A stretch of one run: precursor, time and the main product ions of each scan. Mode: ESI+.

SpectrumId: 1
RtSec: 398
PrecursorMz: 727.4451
Mz: [89.060,121.065,133.086,165.091,177.113,247.207,291.234,724.436,724.935,725.435,727.444]
I: [2,1,2,1,1,1,1,1,1,1,100]

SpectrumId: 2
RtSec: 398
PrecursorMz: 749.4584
Mz: [89.060,133.087,177.113,247.207,291.233,746.448,746.950,747.445,749.457]
I: [1,1,1,1,1,1,1,1,100]

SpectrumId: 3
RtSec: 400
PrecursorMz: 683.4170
Mz: [89.060,121.065,133.086,177.114,247.207,640.361,680.406,680.909,681.412,683.416]
I: [1,1,2,1,1,1,1,1,1,100]

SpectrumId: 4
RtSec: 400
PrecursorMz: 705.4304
Mz: [89.060,121.065,133.087,177.114,247.206,291.231,365.139,639.386,702.421,702.925,705.429]
I: [1,1,1,1,1,1,2,1,1,1,100]

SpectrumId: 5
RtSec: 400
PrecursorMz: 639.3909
Mz: [89.059,102.068,121.065,124.081,133.086,155.100,177.113,247.208,291.233,319.196,320.202,343.226,596.332,596.836,636.382,636.882,637.382,639.389]
I: [1,1,1,1,2,1,1,1,1,1,1,1,1,1,1,1,1,100]

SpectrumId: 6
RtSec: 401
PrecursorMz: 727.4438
Mz: [89.060,121.063,133.085,146.090,166.092,177.112,247.208,291.233,337.212,343.228,365.146,639.380,661.403,661.908,662.401,683.916,724.436,724.936,725.445,727.443]
I: [1,1,2,1,1,1,1,1,1,1,1,1,2,2,1,1,1,1,1,100]

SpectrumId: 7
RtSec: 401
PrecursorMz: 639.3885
Mz: [89.060,121.064,133.086,177.112,247.207,291.235,319.196,320.198,331.175,337.207,338.210,343.225,596.327,636.376,636.882,637.380,639.388]
I: [1,1,2,1,1,1,1,1,1,1,1,4,1,1,1,1,100]

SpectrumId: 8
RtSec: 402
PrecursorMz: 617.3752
Mz: [89.058,121.064,124.080,133.086,177.114,247.207,321.241,393.974,415.976,455.991,475.998,477.993,540.009,558.021,574.324,614.367,614.868,615.370,617.374]
I: [1,1,1,1,1,1,1,1,1,1,1,1,4,1,1,2,1,1,100]

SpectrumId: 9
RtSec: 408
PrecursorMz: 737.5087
Mz: [734.447,734.950,735.453,735.951,737.508]
I: [14,14,5,2,100]

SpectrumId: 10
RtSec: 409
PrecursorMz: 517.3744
Mz: [516.325,517.374]
I: [1,100]

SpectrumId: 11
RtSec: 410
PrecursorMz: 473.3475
Mz: [472.298,473.348]
I: [1,100]

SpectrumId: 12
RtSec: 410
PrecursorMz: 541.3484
Mz: [89.060,133.086,177.113,538.340,538.838,539.345,541.348]
I: [2,2,1,2,1,1,100]

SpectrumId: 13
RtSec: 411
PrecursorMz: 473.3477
Mz: [472.300,472.803,473.347]
I: [1,1,100]

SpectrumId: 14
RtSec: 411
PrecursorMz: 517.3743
Mz: [89.059,133.086,517.374]
I: [1,1,100]

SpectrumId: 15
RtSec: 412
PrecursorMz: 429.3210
Mz: [428.274,428.775,429.321]
I: [1,1,100]

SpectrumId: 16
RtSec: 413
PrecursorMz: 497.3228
Mz: [89.058,133.086,177.113,379.162,397.176,415.185,433.196,494.313,494.816,495.315,497.322]
I: [1,2,1,1,1,1,1,3,2,1,100]

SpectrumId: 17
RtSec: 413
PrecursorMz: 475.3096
Mz: [472.301,472.802,473.347,475.308]
I: [4,2,100,63]

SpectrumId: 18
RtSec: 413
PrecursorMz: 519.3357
Mz: [516.327,516.831,517.374,519.335]
I: [2,2,69,100]

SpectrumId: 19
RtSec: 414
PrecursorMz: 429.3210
Mz: [89.059,133.085,189.043,233.070,277.099,321.212,339.223,386.182,406.265,429.321]
I: [1,1,1,1,1,1,1,1,1,100]

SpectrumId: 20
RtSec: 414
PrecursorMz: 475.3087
Mz: [89.059,472.299,472.800,473.347,475.308]
I: [2,4,3,74,100]

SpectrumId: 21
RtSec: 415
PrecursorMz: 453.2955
Mz: [89.059,102.067,133.084,177.112,233.071,251.080,277.103,335.190,385.177,450.285,450.791,451.289,453.294]
I: [3,1,3,1,1,1,1,1,1,7,5,2,100]

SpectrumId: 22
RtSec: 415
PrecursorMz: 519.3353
Mz: [89.060,133.084,395.136,516.324,516.829,517.374,519.335]
I: [1,1,1,2,2,28,100]

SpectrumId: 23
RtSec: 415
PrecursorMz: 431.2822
Mz: [89.059,133.085,233.069,428.274,428.772,429.320,431.281]
I: [3,3,2,4,7,100,71]

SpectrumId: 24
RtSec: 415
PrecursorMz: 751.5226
Mz: [751.523]
I: [100]

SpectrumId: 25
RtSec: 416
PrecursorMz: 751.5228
Mz: [751.523]
I: [100]

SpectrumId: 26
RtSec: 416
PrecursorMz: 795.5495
Mz: [795.549]
I: [100]

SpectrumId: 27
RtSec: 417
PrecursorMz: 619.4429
Mz: [393.974,413.979,415.975,455.989,475.996,477.992,540.009,558.018,619.443]
I: [1,1,1,1,1,2,4,1,100]

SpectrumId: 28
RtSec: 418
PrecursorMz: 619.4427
Mz: [393.972,475.997,477.990,540.009,558.019,619.443]
I: [1,1,1,3,1,100]

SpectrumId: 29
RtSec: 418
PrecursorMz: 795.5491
Mz: [795.549]
I: [100]

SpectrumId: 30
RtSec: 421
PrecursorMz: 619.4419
Mz: [477.991,540.008,558.019,619.442]
I: [1,2,1,100]

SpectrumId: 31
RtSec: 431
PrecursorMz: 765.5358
Mz: [325.198,763.512,765.535]
I: [2,1,100]

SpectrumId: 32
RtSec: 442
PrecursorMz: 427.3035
Mz: [151.074,179.069,207.065,289.219,311.294,319.195,355.278,427.302]
I: [3,21,8,3,2,2,2,100]

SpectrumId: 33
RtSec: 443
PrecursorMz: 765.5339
Mz: [763.494,765.534]
I: [2,100]

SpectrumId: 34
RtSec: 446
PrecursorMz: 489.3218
Mz: [137.132,159.029,215.143,285.190,299.207,303.188,331.185,333.204,339.273,340.272,345.209,359.230,381.314,423.329,424.334,427.324,428.319,441.337,469.331,470.334,471.339,472.339,487.360,489.325]
I: [3,2,2,3,2,2,2,2,2,2,3,2,4,18,6,3,2,3,68,20,4,3,100,8]

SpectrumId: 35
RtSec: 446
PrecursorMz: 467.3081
Mz: [465.296,467.308]
I: [100,52]

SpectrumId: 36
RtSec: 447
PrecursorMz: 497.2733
Mz: [267.167,273.174,303.181,367.138,395.205,427.300,441.212,442.211,495.342,497.273]
I: [5,5,3,6,8,6,14,4,8,100]

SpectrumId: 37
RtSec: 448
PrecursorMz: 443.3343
Mz: [441.314,443.335]
I: [2,100]

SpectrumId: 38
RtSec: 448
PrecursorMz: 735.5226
Mz: [337.099,615.422,616.429,689.336,732.444,732.501,732.939,733.450,733.504,733.948,735.523]
I: [1,2,2,1,1,2,1,2,4,1,100]

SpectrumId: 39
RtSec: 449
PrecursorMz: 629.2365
Mz: [133.084,261.109,262.112,287.089,409.127,507.192,626.331,627.443,629.237]
I: [6,38,7,13,37,14,8,7,100]

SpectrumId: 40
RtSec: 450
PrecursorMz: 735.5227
Mz: [644.016,732.502,733.505,735.522]
I: [1,4,3,100]

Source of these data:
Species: Homo sapiens
Acquired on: maXis
Run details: clinical group: pregnant; material: vaginal swab; method: C18 RP-UHPLC, positive, Bruker maXis Impact; treatment: before probiotic supplement
Project: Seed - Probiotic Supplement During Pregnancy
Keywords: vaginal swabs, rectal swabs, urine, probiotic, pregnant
